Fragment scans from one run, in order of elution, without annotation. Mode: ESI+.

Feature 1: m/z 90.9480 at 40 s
90.9479 70
87.9372 4
72.9373 100
57.9349 6
55.9346 12

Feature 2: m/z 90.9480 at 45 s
90.9479 86
72.9373 100
59.0911 4
55.9345 16
51.0062 4

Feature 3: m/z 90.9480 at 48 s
90.9479 85
88.8795 4
72.9373 100
55.9346 13

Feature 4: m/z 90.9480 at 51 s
90.9479 70
72.9373 100
65.0389 3
55.9346 16

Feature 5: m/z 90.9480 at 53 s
90.9479 87
72.9373 100
65.0388 4
58.9100 4
55.9346 11

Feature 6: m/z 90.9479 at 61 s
90.9479 98
72.9373 100
57.9352 5
55.9345 18

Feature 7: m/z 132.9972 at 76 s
132.9985 9
123.0141 18
105.0035 100
86.9930 55
86.9560 6
84.9599 3
70.0653 10
68.9824 19
56.9650 3

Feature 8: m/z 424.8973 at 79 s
288.9221 41
220.9346 59
90.9769 100

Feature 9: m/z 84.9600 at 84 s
84.9599 34
56.9650 100

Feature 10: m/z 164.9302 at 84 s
164.9302 79
62.9819 100

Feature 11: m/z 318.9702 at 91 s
203.0528 67
203.0154 5
138.9065 15
80.9480 100

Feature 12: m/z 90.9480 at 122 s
90.9479 86
78.9924 6
72.9373 100
55.9346 17

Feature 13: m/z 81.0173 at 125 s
81.0172 49
65.9938 100
64.9859 5
64.0145 6
63.0067 15

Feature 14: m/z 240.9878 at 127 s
180.9845 37
162.9740 21
120.9811 4
102.9706 14
84.9600 100
56.9650 4

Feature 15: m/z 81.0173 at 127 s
81.0173 53
65.9938 100
64.9859 4
64.0145 6
63.0067 15

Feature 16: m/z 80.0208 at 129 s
80.0248 100
80.0209 35
65.0013 90
64.9974 71
63.9979 99
63.0220 12
63.0181 4
62.9901 5
62.0142 29
62.0102 10

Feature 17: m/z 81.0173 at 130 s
81.0172 54
65.9937 100
64.9859 5
64.0144 6
63.0066 15

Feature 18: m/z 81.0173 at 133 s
81.0172 57
65.9937 100
64.9859 6
64.0145 7
63.0066 16

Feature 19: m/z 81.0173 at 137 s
81.0172 50
65.9937 100
64.9859 5
64.0145 7
63.0066 14

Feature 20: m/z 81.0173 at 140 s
81.0172 52
65.9937 100
64.9859 4
64.0145 6
63.0066 16

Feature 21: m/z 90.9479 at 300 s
90.9479 87
72.9373 100
55.9345 17

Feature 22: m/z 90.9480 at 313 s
90.9478 68
72.9373 100
59.9337 5
55.9346 11

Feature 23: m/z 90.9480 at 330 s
90.9478 80
72.9373 100
59.9305 7
57.9349 6
55.9347 12

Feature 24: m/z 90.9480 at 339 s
90.9479 79
72.9373 100
58.9429 8
55.9346 14
54.0046 6

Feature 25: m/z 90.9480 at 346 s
90.9479 70
72.9373 100
57.9350 7
55.9346 12

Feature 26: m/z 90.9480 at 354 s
90.9479 99
81.9435 6
72.9373 100
57.9350 12
55.9345 17

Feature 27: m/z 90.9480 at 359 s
90.9479 90
75.1044 5
72.9374 100
58.9428 9
57.9351 6
55.9346 16

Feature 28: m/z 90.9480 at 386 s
90.9479 86
72.9373 100
57.9350 6
55.9346 18

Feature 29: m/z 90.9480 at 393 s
90.9479 79
72.9373 100
57.9350 11
55.9346 12

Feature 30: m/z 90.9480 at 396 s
90.9479 74
84.0109 5
72.9373 100
57.9350 8
55.9346 11

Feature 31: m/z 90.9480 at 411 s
90.9479 74
72.9373 100
69.0497 7
59.9302 6
58.9429 6
55.9346 16
50.9127 6

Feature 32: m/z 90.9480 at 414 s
90.9479 75
85.5741 6
83.8569 5
81.4280 5
77.2627 7
72.9373 100
68.2193 6
60.6057 5
55.9345 16

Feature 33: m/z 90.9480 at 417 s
90.9479 73
82.9471 5
82.1178 5
72.9373 100
59.0821 5
58.9428 10
57.9350 7
55.9346 12
54.9314 4

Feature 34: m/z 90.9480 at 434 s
90.9480 66
72.9374 100
59.9306 7
57.9350 12
55.9346 9

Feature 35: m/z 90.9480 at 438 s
90.9478 70
72.9373 100
57.9351 7
55.9346 15

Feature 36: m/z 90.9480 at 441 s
90.9479 73
72.9373 100
58.9428 10
57.9349 13
55.9346 15
55.0518 5

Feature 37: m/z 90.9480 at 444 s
90.9479 69
85.1189 5
72.9373 100
58.9429 10
57.9350 12
55.9346 17

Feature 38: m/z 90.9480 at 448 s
90.9479 74
72.9373 100
58.9429 6
57.9350 9
55.9346 10

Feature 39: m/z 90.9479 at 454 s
90.9478 94
87.1144 6
72.9373 100
58.9429 9
55.9345 19
53.0339 8

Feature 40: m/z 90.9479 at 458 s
90.9478 71
72.9373 100
57.9350 7
55.9345 15

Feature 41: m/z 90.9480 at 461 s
90.9479 92
73.0779 7
72.9373 100
58.9428 6
57.9350 11
55.9346 12

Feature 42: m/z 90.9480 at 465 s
90.9479 73
72.9373 100
59.9305 6
57.9350 10
55.9346 19

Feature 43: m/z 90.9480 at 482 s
90.9479 84
72.9373 100
64.9783 5
60.9383 7
58.9429 14
55.9346 11

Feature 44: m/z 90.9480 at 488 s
90.9480 78
72.9373 100
57.9350 9
55.9347 13

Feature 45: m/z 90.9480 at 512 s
90.9479 71
72.9373 100
68.0584 5
55.9345 17

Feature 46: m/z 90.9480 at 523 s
90.9479 68
72.9373 100
57.9350 7
55.9345 20

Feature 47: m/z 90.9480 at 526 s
90.9478 85
72.9373 100
63.0415 5
58.9429 7
57.9350 12
55.9346 8
51.8965 6

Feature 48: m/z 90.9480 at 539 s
90.9479 79
72.9373 100
58.9428 7
57.9350 10
55.9346 15

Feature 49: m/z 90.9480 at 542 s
90.9479 78
72.9373 100
55.9346 11

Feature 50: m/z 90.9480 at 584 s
90.9479 83
87.1233 6
72.9373 100
58.9428 7
57.9350 15
55.9345 21

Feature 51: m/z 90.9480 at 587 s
90.9479 73
74.9836 6
72.9373 100
72.0032 5
59.0381 6
58.9429 10
55.9346 11

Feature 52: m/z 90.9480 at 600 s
90.9479 67
72.9374 100
59.9304 7
57.9350 7
55.9346 13
52.0564 5

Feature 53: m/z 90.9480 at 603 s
90.9479 71
72.9373 100
58.9428 9
57.9350 11
55.9346 12

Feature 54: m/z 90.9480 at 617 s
90.9479 74
88.9245 7
82.8726 6
72.9373 100
58.9428 7
57.9350 9
55.9346 15
53.9761 6

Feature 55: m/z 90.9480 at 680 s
90.9479 78
72.9373 100
60.9383 7
58.9427 7
57.9350 11
55.9346 15

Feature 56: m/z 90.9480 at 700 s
90.9479 77
72.9373 100
57.9350 10
55.9346 10

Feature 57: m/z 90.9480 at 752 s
90.9479 62
72.9373 100
57.9351 9
55.9346 11

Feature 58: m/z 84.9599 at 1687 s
84.9599 33
70.9806 31
58.0459 3
58.0442 3
56.9650 100
55.9081 4
51.9155 3

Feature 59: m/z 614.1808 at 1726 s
614.1812 100
556.1712 2
555.1682 59
496.1551 34
495.1477 2

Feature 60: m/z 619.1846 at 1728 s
619.1841 100
560.1712 43
559.1690 14
558.1663 8
501.1579 17
500.1553 12
499.1524 9
498.1490 2

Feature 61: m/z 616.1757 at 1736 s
616.1756 100
558.1653 2
557.1627 60
498.1493 32
497.1420 2

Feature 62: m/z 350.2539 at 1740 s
350.2543 15
218.1573 10
171.1201 100
143.0887 23
135.0838 18
133.1044 92
109.0317 11
107.0524 16
105.0731 81
87.0626 14

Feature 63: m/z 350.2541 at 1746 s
350.2544 12
218.1575 9
171.1201 100
143.0888 16
135.0837 16
133.1044 77
115.0940 9
107.0524 12
105.0732 68
87.0626 13

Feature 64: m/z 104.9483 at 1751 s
95.0494 6
91.0564 12
90.9479 26
72.9373 46
59.0685 100
58.9429 6
56.9425 8
54.9963 5

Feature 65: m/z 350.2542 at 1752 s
350.2545 13
218.1574 9
171.1202 100
147.1200 18
143.0888 17
135.0838 18
133.1044 63
119.0888 18
107.0525 14
105.0732 56

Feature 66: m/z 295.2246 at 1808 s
295.2245 100
133.1014 8
119.0855 8
109.1013 7
95.0856 11
93.0701 6
83.0855 6
81.0701 10
69.0702 8
67.0544 11

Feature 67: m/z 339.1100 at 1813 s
339.1102 5
321.1001 6
293.1050 10
291.0893 8
279.0893 4
278.0812 3
277.0737 6
264.0655 13
219.1746 100
163.1118 4

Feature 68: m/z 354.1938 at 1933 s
349.1884 27
331.1779 36
189.0056 86
177.0056 33
174.9901 100
173.0110 33
143.0002 42
131.0003 41
116.9846 44
116.9720 54

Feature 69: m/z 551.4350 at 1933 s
551.4346 4
331.2156 32
327.2208 6
313.2051 100
295.1949 24

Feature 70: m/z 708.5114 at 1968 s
708.5165 6
664.4622 4
663.4584 83
607.3957 52
551.3328 41
496.2725 4
495.2696 100
439.2066 56
383.1437 47
327.0805 30

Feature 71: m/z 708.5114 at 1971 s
708.5164 7
664.4620 4
663.4584 86
607.3958 57
551.3328 44
496.2729 3
495.2697 100
439.2067 56
383.1437 44
327.0806 29

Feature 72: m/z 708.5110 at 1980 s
708.5165 7
664.4620 4
663.4585 91
607.3959 56
551.3329 45
495.2697 100
439.2068 54
383.1438 41
327.0806 26

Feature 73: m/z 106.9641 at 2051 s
104.9481 6
97.0078 100
93.0130 9
78.9973 28
72.9374 7
61.0842 20
60.9866 10
58.9428 10
57.9350 20
56.9424 6

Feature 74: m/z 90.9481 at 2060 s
90.9479 78
75.9455 3
72.9373 100
58.9428 9
57.9350 13
55.9346 14

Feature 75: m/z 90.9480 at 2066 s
90.9479 70
72.9373 100
59.9304 3
58.9428 6
57.9350 10
55.9345 15

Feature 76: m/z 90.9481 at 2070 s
90.9479 73
72.9373 100
58.9428 4
57.9350 6
55.9346 15

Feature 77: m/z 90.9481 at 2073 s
90.9479 73
72.9373 100
58.9428 3
57.9350 6
55.9346 15

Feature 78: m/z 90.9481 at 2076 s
90.9479 76
72.9373 100
58.9428 3
57.9350 5
55.9346 16

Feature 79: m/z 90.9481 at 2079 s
90.9479 76
72.9373 100
57.9349 5
55.9346 12

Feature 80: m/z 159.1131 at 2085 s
156.9977 9
144.9977 75
130.9821 100
117.9742 10
116.9664 47
99.9637 17
98.9559 11
81.9531 22
80.9453 25
63.9425 13

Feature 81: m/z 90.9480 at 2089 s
90.9478 76
72.9373 100
58.9428 4
57.9350 6
55.9345 16

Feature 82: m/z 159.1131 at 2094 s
156.9977 9
144.9978 72
130.9821 100
117.9743 10
116.9665 44
99.9637 16
98.9559 9
81.9531 17
80.9453 20
63.9425 9

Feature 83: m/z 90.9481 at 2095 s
90.9479 78
72.9373 100
57.9350 4
55.9346 15

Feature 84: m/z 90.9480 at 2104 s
90.9479 79
72.9373 100
57.9350 3
55.9345 13

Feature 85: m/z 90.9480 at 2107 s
90.9479 80
72.9373 100
57.9350 4
55.9345 14

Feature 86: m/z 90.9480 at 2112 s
90.9479 84
72.9373 100
58.9429 3
57.9350 4
55.9346 17

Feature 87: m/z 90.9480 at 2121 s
90.9479 75
72.9373 100
57.9350 5
55.9345 16

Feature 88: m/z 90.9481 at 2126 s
90.9479 72
72.9373 100
57.9350 3
55.9346 13

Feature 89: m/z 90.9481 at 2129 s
90.9479 78
72.9373 100
57.9350 6
55.9346 14

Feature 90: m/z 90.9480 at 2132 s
90.9479 79
72.9373 100
58.9428 5
55.9346 15

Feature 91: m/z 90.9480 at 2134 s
90.9478 82
72.9373 100
57.9350 5
55.9346 15

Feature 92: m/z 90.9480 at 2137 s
90.9479 85
72.9373 100
58.9429 4
57.9350 4
55.9346 14

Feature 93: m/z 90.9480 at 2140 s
90.9479 87
72.9373 100
65.0389 3
57.9349 3
55.9345 13

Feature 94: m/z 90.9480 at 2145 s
90.9479 75
72.9373 100
59.9305 5
58.9428 3
57.9351 3
55.9345 13

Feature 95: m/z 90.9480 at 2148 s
90.9479 87
72.9373 100
58.9428 5
57.9350 5
55.9346 16

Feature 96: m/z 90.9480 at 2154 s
90.9478 69
72.9373 100
57.9349 5
55.9345 12

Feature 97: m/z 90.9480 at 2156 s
90.9479 79
84.8645 3
72.9373 100
55.9346 15

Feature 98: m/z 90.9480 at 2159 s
90.9479 81
72.9373 100
59.9305 3
57.9350 4
55.9346 15

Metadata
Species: Mus musculus
Acquired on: Orbitrap ID-X
Preparation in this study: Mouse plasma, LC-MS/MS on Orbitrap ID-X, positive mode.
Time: 3 h
Treatment: Daboia russelii venom
Material: plasma
Method: positive mode, Orbitrap ID-X
Study: Snake Metabolomics bothrops Daboia
